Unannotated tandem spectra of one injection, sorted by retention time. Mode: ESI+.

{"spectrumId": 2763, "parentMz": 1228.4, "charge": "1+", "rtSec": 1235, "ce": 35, "mz": [697.1, 989.3, 1151.3, 1152.3, 1153.2, 1183.1, 1184.2, 1185.4, 1195.1, 1196.2], "rel": [4, 2, 100, 48, 16, 44, 20, 5, 7, 2]}

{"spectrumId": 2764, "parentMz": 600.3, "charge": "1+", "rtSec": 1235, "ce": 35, "mz": [503.4, 504.3], "rel": [100, 23]}

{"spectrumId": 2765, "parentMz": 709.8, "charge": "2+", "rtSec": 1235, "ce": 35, "mz": [387.7, 468.7, 614.6, 615.2, 615.8, 628.6, 687.8, 695.0, 695.7, 696.4], "rel": [20, 13, 100, 32, 15, 21, 17, 56, 72, 35]}

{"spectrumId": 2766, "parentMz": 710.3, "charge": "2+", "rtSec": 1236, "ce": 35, "mz": [387.9, 613.8, 614.9, 615.9, 628.7, 687.6, 688.4, 694.6, 695.6, 696.3], "rel": [12, 18, 97, 16, 20, 9, 8, 34, 100, 40]}

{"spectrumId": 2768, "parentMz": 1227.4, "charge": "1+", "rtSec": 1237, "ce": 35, "mz": [697.2, 698.3, 989.2, 990.2, 1151.2, 1152.3, 1183.2, 1184.2, 1195.0, 1196.1], "rel": [4, 1, 3, 1, 100, 48, 39, 18, 7, 3]}

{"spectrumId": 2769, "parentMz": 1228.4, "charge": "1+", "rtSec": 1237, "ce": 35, "mz": [697.2, 698.2, 1151.2, 1152.3, 1153.4, 1183.1, 1184.2, 1185.2, 1195.2, 1196.2], "rel": [5, 2, 100, 50, 15, 45, 20, 7, 7, 3]}

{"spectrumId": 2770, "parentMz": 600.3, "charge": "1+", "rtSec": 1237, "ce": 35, "mz": [503.3, 504.3], "rel": [100, 26]}

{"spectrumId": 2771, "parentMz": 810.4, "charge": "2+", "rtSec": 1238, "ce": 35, "mz": [666.6, 680.1, 681.1, 722.6, 736.6, 737.6, 788.1, 1065.5, 1164.5, 1165.5], "rel": [15, 58, 14, 14, 100, 20, 18, 11, 19, 15]}

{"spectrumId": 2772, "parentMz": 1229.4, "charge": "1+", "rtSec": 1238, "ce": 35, "mz": [1151.2, 1152.3, 1153.2, 1154.3, 1182.5, 1183.2, 1184.2, 1185.2, 1195.0, 1196.2], "rel": [100, 55, 19, 4, 3, 43, 21, 7, 6, 4]}

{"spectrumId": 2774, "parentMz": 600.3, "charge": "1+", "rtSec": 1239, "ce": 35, "mz": [503.3, 504.3], "rel": [100, 24]}

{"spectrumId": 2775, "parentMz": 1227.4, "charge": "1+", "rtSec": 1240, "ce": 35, "mz": [697.3, 983.2, 989.1, 1151.2, 1152.3, 1183.2, 1184.2, 1195.0, 1196.1, 1202.8], "rel": [3, 1, 3, 100, 47, 40, 21, 10, 4, 1]}

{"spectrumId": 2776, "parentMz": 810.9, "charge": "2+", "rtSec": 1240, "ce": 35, "mz": [665.8, 666.6, 679.9, 680.5, 722.7, 736.4, 737.1, 788.3, 1164.6, 1165.5], "rel": [19, 20, 52, 51, 26, 87, 100, 21, 29, 17]}

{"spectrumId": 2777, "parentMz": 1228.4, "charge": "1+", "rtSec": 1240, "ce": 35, "mz": [697.3, 774.4, 1151.2, 1152.2, 1153.3, 1183.1, 1184.2, 1185.2, 1195.2, 1196.2], "rel": [3, 3, 100, 62, 15, 43, 22, 7, 10, 3]}

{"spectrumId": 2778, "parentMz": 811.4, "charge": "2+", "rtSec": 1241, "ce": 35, "mz": [666.0, 680.1, 681.0, 722.6, 736.6, 737.6, 788.0, 1164.5, 1165.6, 1221.6], "rel": [19, 56, 13, 14, 100, 17, 18, 19, 13, 9]}

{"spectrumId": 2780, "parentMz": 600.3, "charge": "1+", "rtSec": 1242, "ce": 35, "mz": [503.3, 504.3], "rel": [100, 24]}

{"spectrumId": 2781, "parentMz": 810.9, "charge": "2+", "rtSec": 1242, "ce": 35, "mz": [666.5, 679.9, 680.6, 722.6, 736.6, 737.7, 788.1, 1164.5, 1165.6, 1221.6], "rel": [12, 36, 32, 15, 100, 20, 15, 20, 9, 9]}

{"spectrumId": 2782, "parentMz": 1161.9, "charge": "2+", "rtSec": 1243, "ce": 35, "mz": [903.8, 926.5, 991.0, 1050.0, 1058.6, 1072.0, 1130.7, 1131.5, 1138.7, 1139.4], "rel": [13, 6, 5, 34, 9, 5, 81, 100, 21, 16]}

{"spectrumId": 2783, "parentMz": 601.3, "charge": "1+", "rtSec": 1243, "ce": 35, "mz": [503.3, 504.3, 505.4], "rel": [100, 29, 6]}

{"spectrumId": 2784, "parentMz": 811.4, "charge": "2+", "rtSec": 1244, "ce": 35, "mz": [666.2, 680.1, 680.9, 722.8, 736.5, 737.1, 788.2, 1065.6, 1164.6, 1165.6], "rel": [29, 98, 14, 23, 100, 78, 33, 16, 32, 20]}

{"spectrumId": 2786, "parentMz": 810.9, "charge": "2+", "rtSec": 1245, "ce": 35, "mz": [666.1, 680.1, 681.2, 722.6, 736.7, 737.6, 788.1, 1164.6, 1165.7, 1221.5], "rel": [18, 58, 11, 14, 100, 20, 15, 17, 10, 10]}

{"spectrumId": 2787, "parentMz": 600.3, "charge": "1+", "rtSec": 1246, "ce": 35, "mz": [502.7, 503.3, 504.3, 582.3, 583.3], "rel": [5, 100, 25, 2, 1]}

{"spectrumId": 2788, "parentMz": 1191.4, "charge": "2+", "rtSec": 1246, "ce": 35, "mz": [949.8, 1065.1, 1087.9, 1095.7, 1137.6, 1138.4, 1146.0, 1152.7, 1160.0, 1167.9], "rel": [26, 22, 18, 22, 26, 31, 62, 28, 100, 61]}

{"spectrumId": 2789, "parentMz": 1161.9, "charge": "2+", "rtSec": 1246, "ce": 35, "mz": [822.8, 903.9, 1049.9, 1058.4, 1071.0, 1071.8, 1081.2, 1130.9, 1131.8, 1138.8], "rel": [5, 9, 17, 8, 6, 6, 5, 100, 13, 25]}

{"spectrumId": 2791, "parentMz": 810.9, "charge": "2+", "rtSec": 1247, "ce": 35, "mz": [665.8, 666.5, 680.1, 681.0, 722.7, 736.3, 737.1, 788.7, 1164.6, 1165.6], "rel": [21, 22, 88, 22, 29, 100, 84, 15, 31, 18]}

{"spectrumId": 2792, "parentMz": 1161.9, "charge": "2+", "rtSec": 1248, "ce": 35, "mz": [903.7, 1049.7, 1050.6, 1071.9, 1129.8, 1130.7, 1131.3, 1132.1, 1139.1, 1140.0], "rel": [8, 11, 21, 38, 9, 100, 64, 17, 56, 10]}

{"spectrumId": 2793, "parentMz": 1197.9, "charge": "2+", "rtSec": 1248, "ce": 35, "mz": [954.7, 1078.9, 1087.0, 1087.9, 1100.8, 1101.8, 1160.0, 1160.8, 1168.0, 1168.8], "rel": [9, 19, 19, 9, 44, 10, 94, 24, 100, 14]}

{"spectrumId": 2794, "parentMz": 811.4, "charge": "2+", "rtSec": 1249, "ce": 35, "mz": [666.1, 680.1, 681.1, 722.7, 736.6, 737.6, 788.2, 793.7, 1164.6, 1165.7], "rel": [19, 55, 11, 19, 100, 19, 13, 10, 18, 10]}

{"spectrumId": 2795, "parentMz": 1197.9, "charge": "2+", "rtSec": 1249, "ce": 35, "mz": [1078.7, 1086.9, 1100.7, 1101.4, 1102.7, 1158.2, 1159.8, 1165.3, 1167.9, 1169.0], "rel": [17, 23, 26, 16, 10, 13, 100, 10, 100, 12]}

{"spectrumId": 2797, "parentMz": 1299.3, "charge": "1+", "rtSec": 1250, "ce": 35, "mz": [431.1, 637.1, 655.2, 683.2, 684.2, 845.0, 846.1, 1137.0, 1138.1, 1271.1], "rel": [6, 3, 15, 100, 15, 18, 3, 35, 9, 6]}

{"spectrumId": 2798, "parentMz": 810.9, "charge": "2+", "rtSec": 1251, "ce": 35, "mz": [666.2, 680.1, 681.0, 722.7, 736.7, 737.6, 788.6, 1164.5, 1165.6, 1221.7], "rel": [16, 69, 14, 16, 100, 24, 13, 20, 13, 8]}

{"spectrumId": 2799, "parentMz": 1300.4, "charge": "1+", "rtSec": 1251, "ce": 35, "mz": [431.1, 655.3, 683.1, 684.1, 845.0, 846.1, 1137.0, 1138.1, 1271.1, 1272.1], "rel": [5, 13, 100, 26, 16, 5, 33, 16, 7, 6]}

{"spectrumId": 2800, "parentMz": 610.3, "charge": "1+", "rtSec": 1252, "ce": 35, "mz": [195.1, 236.2, 365.3, 368.2, 397.3, 398.4, 436.2, 448.2, 449.3, 577.3], "rel": [12, 8, 13, 8, 88, 25, 9, 100, 16, 22]}

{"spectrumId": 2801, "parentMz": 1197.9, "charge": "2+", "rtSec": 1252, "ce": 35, "mz": [954.7, 1079.0, 1086.9, 1100.9, 1159.3, 1160.0, 1160.7, 1167.6, 1168.3, 1169.1], "rel": [27, 35, 38, 60, 33, 66, 30, 69, 100, 19]}

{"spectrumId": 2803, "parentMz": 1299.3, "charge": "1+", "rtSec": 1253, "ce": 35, "mz": [431.3, 655.2, 683.2, 684.2, 817.2, 845.1, 1137.1, 1138.1, 1271.2, 1272.2], "rel": [6, 18, 100, 16, 5, 17, 37, 12, 17, 6]}

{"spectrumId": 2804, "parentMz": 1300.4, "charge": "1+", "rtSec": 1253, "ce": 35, "mz": [431.2, 655.2, 656.3, 683.2, 684.2, 845.1, 1137.0, 1138.1, 1271.1, 1272.1], "rel": [4, 13, 4, 100, 28, 18, 35, 13, 13, 6]}

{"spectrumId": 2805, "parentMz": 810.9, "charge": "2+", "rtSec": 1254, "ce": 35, "mz": [666.1, 679.9, 680.6, 722.7, 736.6, 737.6, 788.2, 1164.6, 1165.7, 1221.6], "rel": [14, 43, 34, 15, 100, 16, 20, 21, 12, 10]}

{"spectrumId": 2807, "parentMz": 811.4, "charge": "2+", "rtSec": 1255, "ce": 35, "mz": [665.8, 666.6, 680.1, 681.2, 722.6, 736.4, 737.1, 787.9, 1164.6, 1165.6], "rel": [16, 25, 100, 17, 26, 95, 90, 16, 38, 22]}

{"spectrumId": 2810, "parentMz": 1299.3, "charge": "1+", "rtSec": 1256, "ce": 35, "mz": [431.1, 655.1, 683.2, 684.2, 817.2, 845.0, 1109.2, 1137.1, 1138.2, 1271.3], "rel": [6, 17, 100, 19, 8, 20, 5, 31, 11, 19]}

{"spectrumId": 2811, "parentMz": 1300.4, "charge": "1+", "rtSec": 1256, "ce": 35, "mz": [655.3, 683.1, 684.1, 817.0, 844.9, 1109.1, 1137.0, 1138.1, 1271.1, 1272.2], "rel": [19, 100, 27, 6, 18, 6, 30, 15, 16, 7]}

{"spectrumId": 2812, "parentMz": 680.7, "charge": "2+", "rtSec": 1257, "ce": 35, "mz": [293.1, 371.7, 372.9, 373.9, 453.8, 598.9, 599.7, 600.4, 744.3, 906.2], "rel": [3, 5, 100, 9, 18, 19, 73, 53, 4, 9]}

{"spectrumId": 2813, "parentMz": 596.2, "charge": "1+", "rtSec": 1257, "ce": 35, "mz": [287.1, 288.2, 432.9, 449.0, 450.0], "rel": [100, 11, 2, 23, 4]}

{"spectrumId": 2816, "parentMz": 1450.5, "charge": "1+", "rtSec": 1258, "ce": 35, "mz": [844.0, 920.3, 1141.3, 1212.3, 1374.4, 1375.5, 1406.3, 1407.4, 1418.3, 1419.3], "rel": [1, 2, 1, 1, 100, 49, 46, 32, 2, 1]}

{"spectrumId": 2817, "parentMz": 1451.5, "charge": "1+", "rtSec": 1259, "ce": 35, "mz": [920.3, 1212.4, 1374.3, 1375.4, 1376.4, 1406.4, 1407.4, 1408.4, 1418.3, 1419.3], "rel": [2, 2, 100, 70, 13, 47, 27, 13, 2, 2]}

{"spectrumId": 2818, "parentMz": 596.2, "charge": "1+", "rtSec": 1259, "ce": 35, "mz": [287.1, 288.2, 432.8, 449.0, 450.0], "rel": [100, 13, 1, 21, 5]}

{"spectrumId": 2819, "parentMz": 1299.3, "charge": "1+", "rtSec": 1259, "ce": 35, "mz": [655.1, 683.1, 684.2, 817.1, 845.0, 1109.2, 1137.1, 1138.1, 1271.1, 1272.2], "rel": [29, 100, 23, 11, 14, 15, 37, 14, 35, 16]}

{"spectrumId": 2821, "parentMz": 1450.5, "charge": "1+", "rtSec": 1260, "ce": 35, "mz": [682.1, 920.3, 1212.3, 1372.8, 1374.4, 1375.3, 1406.3, 1407.4, 1418.4], "rel": [1, 3, 1, 2, 100, 48, 49, 34, 2]}

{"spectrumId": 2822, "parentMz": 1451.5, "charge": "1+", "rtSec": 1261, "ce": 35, "mz": [920.3, 1212.3, 1374.3, 1375.3, 1376.3, 1406.3, 1407.4, 1408.4, 1418.2, 1419.3], "rel": [2, 2, 100, 67, 13, 45, 29, 10, 2, 2]}

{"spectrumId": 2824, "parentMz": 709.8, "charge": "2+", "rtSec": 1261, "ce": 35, "mz": [387.9, 468.8, 606.9, 614.6, 615.3, 628.6, 629.2, 687.9, 695.1, 695.9], "rel": [24, 12, 8, 65, 56, 11, 6, 20, 14, 100]}

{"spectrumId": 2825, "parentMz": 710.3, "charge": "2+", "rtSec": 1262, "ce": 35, "mz": [387.7, 468.6, 606.9, 614.9, 615.9, 628.5, 687.6, 694.8, 695.7, 696.3], "rel": [11, 12, 13, 100, 17, 10, 14, 10, 85, 44]}

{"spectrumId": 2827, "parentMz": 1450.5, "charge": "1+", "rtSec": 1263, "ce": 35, "mz": [920.3, 1212.4, 1372.4, 1373.5, 1374.4, 1375.4, 1404.3, 1406.3, 1407.3, 1418.2], "rel": [2, 2, 13, 15, 100, 44, 3, 54, 34, 2]}

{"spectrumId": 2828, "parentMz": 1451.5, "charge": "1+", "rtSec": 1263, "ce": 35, "mz": [920.3, 1373.5, 1374.4, 1375.4, 1376.5, 1405.3, 1406.3, 1407.3, 1408.4, 1418.3], "rel": [2, 20, 100, 68, 15, 7, 47, 31, 12, 2]}

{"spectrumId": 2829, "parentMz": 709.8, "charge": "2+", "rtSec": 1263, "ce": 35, "mz": [387.9, 468.9, 606.8, 613.8, 615.0, 628.8, 686.6, 687.9, 694.9, 695.9], "rel": [18, 9, 12, 22, 100, 20, 8, 16, 43, 92]}

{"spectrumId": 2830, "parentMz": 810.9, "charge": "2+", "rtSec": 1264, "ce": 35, "mz": [666.2, 679.9, 680.6, 722.7, 736.4, 737.2, 788.2, 1164.5, 1165.6, 1221.7], "rel": [22, 65, 42, 20, 100, 76, 20, 31, 15, 14]}

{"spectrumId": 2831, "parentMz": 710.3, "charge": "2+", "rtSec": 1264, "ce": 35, "mz": [387.9, 613.9, 614.9, 615.9, 627.9, 628.6, 687.9, 694.8, 695.7, 696.4], "rel": [14, 38, 95, 21, 13, 17, 25, 100, 88, 29]}

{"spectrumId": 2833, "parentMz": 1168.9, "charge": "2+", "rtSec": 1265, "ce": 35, "mz": [903.9, 925.9, 1049.7, 1050.3, 1071.6, 1072.3, 1130.7, 1131.4, 1138.7, 1139.3], "rel": [13, 5, 14, 10, 8, 6, 100, 81, 16, 17]}

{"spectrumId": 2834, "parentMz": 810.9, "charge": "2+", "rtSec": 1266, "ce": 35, "mz": [666.1, 680.1, 681.1, 722.4, 736.4, 737.2, 788.1, 1164.6, 1165.6, 1221.6], "rel": [33, 91, 26, 18, 84, 100, 23, 30, 20, 17]}

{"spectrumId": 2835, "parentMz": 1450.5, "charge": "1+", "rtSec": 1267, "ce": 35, "mz": [1141.2, 1372.3, 1373.4, 1374.4, 1375.4, 1404.3, 1405.3, 1406.3, 1407.4, 1416.1], "rel": [3, 100, 51, 73, 28, 40, 29, 33, 21, 3]}

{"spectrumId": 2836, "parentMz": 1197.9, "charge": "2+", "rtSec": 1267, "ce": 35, "mz": [954.9, 1079.0, 1086.9, 1138.0, 1146.0, 1158.8, 1160.0, 1160.8, 1167.7, 1168.4], "rel": [12, 17, 9, 37, 30, 9, 100, 15, 40, 50]}

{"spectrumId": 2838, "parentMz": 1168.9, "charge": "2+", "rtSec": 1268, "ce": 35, "mz": [903.9, 926.0, 1049.7, 1050.4, 1071.7, 1072.4, 1130.6, 1131.5, 1138.9, 1140.0], "rel": [7, 4, 10, 16, 8, 5, 71, 100, 27, 3]}

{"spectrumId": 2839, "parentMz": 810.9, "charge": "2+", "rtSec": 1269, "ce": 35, "mz": [666.1, 679.8, 680.6, 722.6, 727.7, 736.6, 737.6, 788.1, 1164.6, 1165.5], "rel": [18, 36, 34, 17, 8, 100, 24, 15, 18, 15]}

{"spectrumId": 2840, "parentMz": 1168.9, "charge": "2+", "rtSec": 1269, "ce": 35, "mz": [903.8, 925.7, 1049.6, 1050.3, 1071.7, 1072.3, 1130.9, 1131.8, 1138.6, 1139.3], "rel": [4, 3, 10, 5, 5, 5, 100, 3, 10, 10]}

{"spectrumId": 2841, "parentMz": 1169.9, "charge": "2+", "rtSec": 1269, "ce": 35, "mz": [903.8, 925.9, 1049.6, 1050.2, 1050.9, 1071.9, 1131.0, 1131.9, 1138.9, 1139.9], "rel": [5, 2, 5, 6, 3, 6, 100, 26, 14, 3]}

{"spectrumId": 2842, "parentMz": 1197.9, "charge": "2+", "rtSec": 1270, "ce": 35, "mz": [1078.6, 1101.0, 1137.8, 1138.6, 1145.7, 1146.5, 1159.6, 1160.3, 1167.6, 1168.4], "rel": [10, 21, 39, 16, 18, 20, 74, 100, 84, 76]}

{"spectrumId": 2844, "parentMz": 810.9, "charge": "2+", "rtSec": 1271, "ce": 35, "mz": [666.1, 680.1, 681.1, 722.7, 736.6, 737.5, 788.1, 1164.5, 1165.5, 1221.6], "rel": [18, 56, 15, 17, 100, 23, 18, 20, 11, 7]}

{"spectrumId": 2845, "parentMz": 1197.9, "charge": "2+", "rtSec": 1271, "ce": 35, "mz": [1079.4, 1086.9, 1100.9, 1137.8, 1138.5, 1146.0, 1159.2, 1160.0, 1160.7, 1168.0], "rel": [10, 12, 21, 33, 19, 25, 10, 100, 12, 99]}

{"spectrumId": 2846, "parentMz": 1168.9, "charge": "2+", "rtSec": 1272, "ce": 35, "mz": [904.1, 1049.9, 1071.7, 1072.3, 1130.2, 1131.0, 1131.8, 1138.4, 1139.2, 1140.0], "rel": [7, 9, 11, 5, 13, 100, 29, 7, 12, 4]}

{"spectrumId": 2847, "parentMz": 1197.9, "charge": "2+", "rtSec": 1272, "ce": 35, "mz": [1078.9, 1086.8, 1100.8, 1137.6, 1145.8, 1146.4, 1159.1, 1159.9, 1167.7, 1168.4], "rel": [22, 23, 40, 26, 27, 19, 14, 95, 100, 41]}

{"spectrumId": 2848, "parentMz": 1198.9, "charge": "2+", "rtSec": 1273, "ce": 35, "mz": [1078.8, 1087.0, 1101.5, 1137.6, 1138.3, 1145.9, 1160.0, 1160.9, 1168.0, 1168.9], "rel": [11, 11, 13, 14, 23, 27, 79, 30, 100, 28]}

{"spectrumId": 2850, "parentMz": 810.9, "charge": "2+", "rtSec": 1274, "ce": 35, "mz": [666.6, 679.8, 680.6, 723.1, 736.6, 737.6, 788.1, 1065.6, 1164.6, 1165.6], "rel": [10, 36, 33, 12, 100, 22, 18, 10, 18, 11]}

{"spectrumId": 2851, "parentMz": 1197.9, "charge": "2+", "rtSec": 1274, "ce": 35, "mz": [1086.6, 1087.3, 1100.8, 1138.0, 1145.8, 1159.9, 1160.7, 1165.1, 1167.6, 1168.4], "rel": [13, 11, 11, 21, 18, 100, 16, 16, 74, 64]}

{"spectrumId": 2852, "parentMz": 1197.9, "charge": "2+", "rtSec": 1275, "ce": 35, "mz": [1078.9, 1086.7, 1100.9, 1137.9, 1146.0, 1160.0, 1165.0, 1167.1, 1167.9, 1168.8], "rel": [6, 13, 16, 9, 15, 53, 12, 8, 100, 7]}

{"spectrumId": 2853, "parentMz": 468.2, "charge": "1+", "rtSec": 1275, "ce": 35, "mz": [168.1, 186.2, 294.1, 312.1, 313.1, 330.2, 351.3, 449.4, 450.1, 451.2], "rel": [17, 27, 13, 100, 7, 34, 6, 10, 14, 8]}

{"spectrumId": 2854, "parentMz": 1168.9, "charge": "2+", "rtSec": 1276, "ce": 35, "mz": [925.7, 1049.6, 1050.5, 1071.0, 1071.9, 1073.0, 1130.7, 1131.5, 1137.6, 1138.9], "rel": [9, 13, 5, 5, 27, 5, 100, 48, 10, 19]}

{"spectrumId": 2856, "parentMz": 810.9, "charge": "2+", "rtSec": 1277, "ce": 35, "mz": [665.9, 666.6, 680.1, 681.0, 722.7, 736.6, 737.7, 788.1, 1164.5, 1165.5], "rel": [10, 10, 59, 11, 18, 100, 20, 14, 17, 12]}

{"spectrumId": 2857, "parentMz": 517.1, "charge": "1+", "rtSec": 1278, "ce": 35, "mz": [163.1, 337.1, 355.2, 499.1, 500.2, 506.7, 507.7], "rel": [3, 2, 1, 100, 5, 1, 2]}

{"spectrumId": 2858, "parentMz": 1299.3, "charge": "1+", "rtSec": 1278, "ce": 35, "mz": [623.1, 655.1, 683.1, 684.2, 817.1, 1109.2, 1137.1, 1255.2, 1271.2, 1272.1], "rel": [19, 74, 67, 22, 43, 39, 45, 25, 100, 38]}

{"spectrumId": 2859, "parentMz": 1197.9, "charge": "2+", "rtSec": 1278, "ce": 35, "mz": [954.6, 1078.5, 1086.7, 1087.3, 1100.5, 1160.0, 1165.0, 1167.3, 1168.0, 1168.9], "rel": [8, 10, 16, 12, 11, 53, 18, 8, 100, 15]}

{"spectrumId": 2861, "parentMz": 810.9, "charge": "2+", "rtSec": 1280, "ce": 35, "mz": [666.0, 680.1, 681.1, 722.6, 736.6, 737.6, 788.2, 1164.6, 1165.6, 1221.6], "rel": [16, 60, 11, 14, 100, 19, 12, 19, 12, 8]}

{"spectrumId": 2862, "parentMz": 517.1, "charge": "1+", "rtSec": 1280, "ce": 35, "mz": [163.1, 337.1, 499.1, 500.1, 506.6, 507.5], "rel": [2, 3, 100, 4, 3, 2]}

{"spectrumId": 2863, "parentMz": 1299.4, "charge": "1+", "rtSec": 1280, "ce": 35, "mz": [655.2, 683.2, 817.2, 1093.2, 1109.2, 1137.0, 1255.2, 1256.2, 1271.1, 1272.1], "rel": [51, 47, 51, 20, 58, 37, 44, 18, 100, 60]}

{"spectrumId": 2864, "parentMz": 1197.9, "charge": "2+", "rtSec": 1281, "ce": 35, "mz": [1079.0, 1087.3, 1100.6, 1137.9, 1146.2, 1159.6, 1160.3, 1166.8, 1168.0, 1168.9], "rel": [14, 13, 15, 11, 8, 38, 44, 11, 100, 18]}

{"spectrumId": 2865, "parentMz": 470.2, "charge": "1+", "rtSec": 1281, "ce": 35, "mz": [170.0, 188.1, 296.2, 297.1, 314.1, 315.2, 332.2, 452.1, 453.3, 461.5], "rel": [12, 20, 14, 2, 100, 5, 40, 18, 2, 2]}

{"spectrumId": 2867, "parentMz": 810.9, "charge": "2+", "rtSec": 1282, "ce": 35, "mz": [666.2, 680.1, 681.0, 722.8, 736.7, 737.6, 788.2, 1065.6, 1164.6, 1165.6], "rel": [19, 61, 12, 19, 100, 23, 15, 13, 20, 16]}

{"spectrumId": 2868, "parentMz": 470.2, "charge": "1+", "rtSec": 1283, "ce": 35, "mz": [170.0, 188.1, 296.3, 314.2, 315.3, 332.2, 333.2, 452.1, 453.2, 460.1], "rel": [13, 17, 12, 100, 6, 29, 3, 21, 2, 3]}

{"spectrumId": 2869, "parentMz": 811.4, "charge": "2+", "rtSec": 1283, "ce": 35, "mz": [666.1, 680.1, 680.9, 722.6, 736.6, 737.6, 788.1, 793.2, 1164.6, 1165.7], "rel": [18, 64, 8, 20, 100, 35, 17, 10, 23, 11]}

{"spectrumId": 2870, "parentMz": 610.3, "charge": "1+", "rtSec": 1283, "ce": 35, "mz": [195.2, 365.4, 368.3, 397.2, 398.3, 436.2, 448.3, 449.3, 577.3, 578.2], "rel": [15, 12, 11, 99, 30, 15, 100, 22, 24, 9]}

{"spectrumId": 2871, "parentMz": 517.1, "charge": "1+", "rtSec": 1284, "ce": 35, "mz": [163.1, 289.3, 337.1, 371.2, 480.5, 498.5, 499.1, 500.3, 506.8, 507.9], "rel": [3, 4, 4, 11, 2, 11, 100, 9, 5, 7]}

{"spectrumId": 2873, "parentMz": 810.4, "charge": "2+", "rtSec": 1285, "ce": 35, "mz": [666.2, 680.1, 681.0, 722.4, 736.3, 737.0, 737.7, 788.1, 1164.6, 1165.6], "rel": [22, 100, 22, 17, 90, 75, 29, 27, 29, 20]}

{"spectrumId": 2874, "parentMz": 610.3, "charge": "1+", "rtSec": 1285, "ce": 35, "mz": [195.2, 365.2, 368.2, 397.3, 398.4, 436.2, 448.2, 449.2, 577.4, 578.4], "rel": [13, 11, 11, 100, 27, 16, 93, 24, 23, 9]}

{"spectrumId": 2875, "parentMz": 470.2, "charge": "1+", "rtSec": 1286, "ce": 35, "mz": [169.9, 188.1, 194.1, 230.5, 296.0, 314.1, 315.3, 332.2, 452.0, 453.1], "rel": [10, 23, 2, 2, 11, 100, 4, 36, 17, 4]}

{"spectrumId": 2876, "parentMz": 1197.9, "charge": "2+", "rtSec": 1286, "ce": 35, "mz": [1056.7, 1079.0, 1100.2, 1101.0, 1138.0, 1145.9, 1159.8, 1160.8, 1166.9, 1167.9], "rel": [11, 16, 16, 9, 25, 43, 100, 8, 16, 49]}

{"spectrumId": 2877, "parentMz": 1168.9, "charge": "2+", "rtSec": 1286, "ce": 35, "mz": [1050.1, 1071.9, 1072.8, 1130.0, 1130.7, 1131.4, 1132.5, 1138.1, 1138.9, 1139.7], "rel": [19, 22, 3, 6, 71, 100, 6, 12, 21, 8]}

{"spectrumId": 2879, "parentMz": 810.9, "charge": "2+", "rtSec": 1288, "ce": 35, "mz": [666.1, 679.8, 680.6, 722.7, 736.4, 737.1, 788.1, 1164.5, 1165.6, 1221.6], "rel": [39, 66, 47, 27, 95, 100, 27, 37, 19, 15]}

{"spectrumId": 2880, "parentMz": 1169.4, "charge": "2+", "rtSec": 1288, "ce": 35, "mz": [904.1, 925.8, 1049.8, 1072.1, 1073.0, 1130.7, 1131.3, 1137.5, 1138.6, 1139.5], "rel": [9, 5, 21, 15, 5, 65, 100, 5, 18, 18]}

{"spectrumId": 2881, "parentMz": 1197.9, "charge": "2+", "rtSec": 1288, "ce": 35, "mz": [1065.0, 1086.7, 1100.9, 1138.0, 1145.7, 1146.5, 1159.9, 1160.8, 1167.3, 1168.1], "rel": [9, 8, 13, 60, 43, 43, 100, 9, 9, 77]}

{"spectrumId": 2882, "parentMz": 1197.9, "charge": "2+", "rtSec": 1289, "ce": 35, "mz": [1056.9, 1065.0, 1079.0, 1100.6, 1137.9, 1146.0, 1159.7, 1160.4, 1167.7, 1168.5], "rel": [25, 17, 10, 15, 87, 100, 90, 19, 84, 22]}

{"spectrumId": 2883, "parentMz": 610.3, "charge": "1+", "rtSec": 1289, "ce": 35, "mz": [195.2, 365.3, 368.2, 397.2, 398.3, 436.2, 448.2, 449.3, 577.4, 578.3], "rel": [18, 12, 10, 100, 22, 11, 96, 26, 23, 9]}

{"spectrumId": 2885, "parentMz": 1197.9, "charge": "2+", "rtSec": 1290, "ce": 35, "mz": [1056.8, 1065.1, 1100.9, 1138.0, 1145.8, 1146.4, 1160.0, 1160.9, 1167.7, 1168.3], "rel": [8, 12, 15, 50, 34, 31, 100, 7, 54, 40]}

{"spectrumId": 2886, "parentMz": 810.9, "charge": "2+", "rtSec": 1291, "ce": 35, "mz": [666.5, 680.1, 722.7, 736.7, 737.6, 787.9, 788.7, 1065.6, 1164.6, 1165.6], "rel": [12, 54, 11, 100, 24, 12, 8, 8, 17, 12]}

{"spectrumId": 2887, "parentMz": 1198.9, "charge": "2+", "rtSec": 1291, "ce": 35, "mz": [1056.9, 1065.1, 1138.0, 1138.8, 1145.7, 1146.4, 1159.7, 1160.4, 1168.0, 1168.9], "rel": [14, 10, 70, 16, 51, 63, 84, 83, 100, 24]}

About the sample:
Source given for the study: Solanum melongena
MS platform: LTQ-FT (Thermo Fisher Scientific)
This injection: cultivar: Senryounigou; organism: Solanum melongena; tissue: peel of fruit
Title: Comparison of metabolites among eggplant fruit tissues
